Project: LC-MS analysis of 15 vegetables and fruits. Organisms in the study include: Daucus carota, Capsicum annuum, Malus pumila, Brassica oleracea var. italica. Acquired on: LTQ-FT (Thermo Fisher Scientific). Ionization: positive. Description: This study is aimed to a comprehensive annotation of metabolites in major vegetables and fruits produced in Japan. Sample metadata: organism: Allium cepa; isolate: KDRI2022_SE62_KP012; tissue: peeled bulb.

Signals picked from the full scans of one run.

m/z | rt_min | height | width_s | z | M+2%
357.248 | 87.29 | 3.6e3 | 82 | - | -
667.183 | 87.29 | 2.5e3 | 33 | - | -
645.592 | 87.32 | 4.2e3 | 32 | - | -
410.237 | 87.32 | 3.1e3 | 35 | - | -
512.273 | 87.55 | 8.0e3 | 282 | - | -
295.227 | 87.55 | 3.9e3 | 161 | - | -
959.670 | 87.60 | 7.8e3 | 33 | - | -
373.240 | 87.60 | 5.2e3 | 166 | - | -
293.211 | 87.60 | 2.4e3 | 31 | - | -
298.245 | 87.60 | 2.1e3 | 22 | - | -
300.988 | 87.66 | 4.0e3 | 32 | - | -
372.275 | 87.66 | 2.9e3 | 44 | - | -
496.339 | 87.71 | 1.5e4 | 36 | 1 | -
413.022 | 87.71 | 1.1e4 | 48 | - | -
468.281 | 87.71 | 2.7e3 | 26 | - | -
670.704 | 87.74 | 4.9e3 | 42 | - | -
695.495 | 87.74 | 4.8e3 | 42 | - | -
513.278 | 87.74 | 3.7e3 | 81 | - | -
484.273 | 87.74 | 3.4e3 | 30 | - | -
336.200 | 87.74 | 2.1e3 | 17 | - | -
748.641 | 87.83 | 1.0e4 | 74 | - | -
392.228 | 87.83 | 2.6e3 | 49 | - | -
962.239 | 87.88 | 8.9e3 | 146 | - | -
346.284 | 87.88 | 3.7e3 | 160 | - | -
1120.597 | 87.94 | 5.5e3 | 22 | - | -
1124.122 | 87.94 | 5.3e3 | 28 | - | -
840.563 | 87.94 | 4.5e3 | 15 | - | -
279.232 | 87.98 | 1.2e4 | 46 | - | -
846.077 | 87.98 | 4.6e3 | 22 | - | -
394.299 | 87.98 | 4.0e3 | 58 | - | -
640.557 | 88.03 | 5.1e3 | 106 | - | -
324.242 | 88.03 | 2.5e3 | 29 | - | -
285.226 | 88.03 | 1.9e3 | 25 | - | -
344.315 | 88.10 | 7.1e3 | 49 | - | -
535.010 | 88.10 | 3.9e3 | 42 | - | -
355.229 | 88.10 | 3.1e3 | 50 | - | -
251.005 | 88.15 | 4.7e3 | 16 | - | -
573.488 | 88.15 | 3.3e3 | 25 | - | -
745.512 | 88.20 | 6.2e3 | 105 | - | -
488.356 | 88.20 | 4.7e3 | 15 | - | -
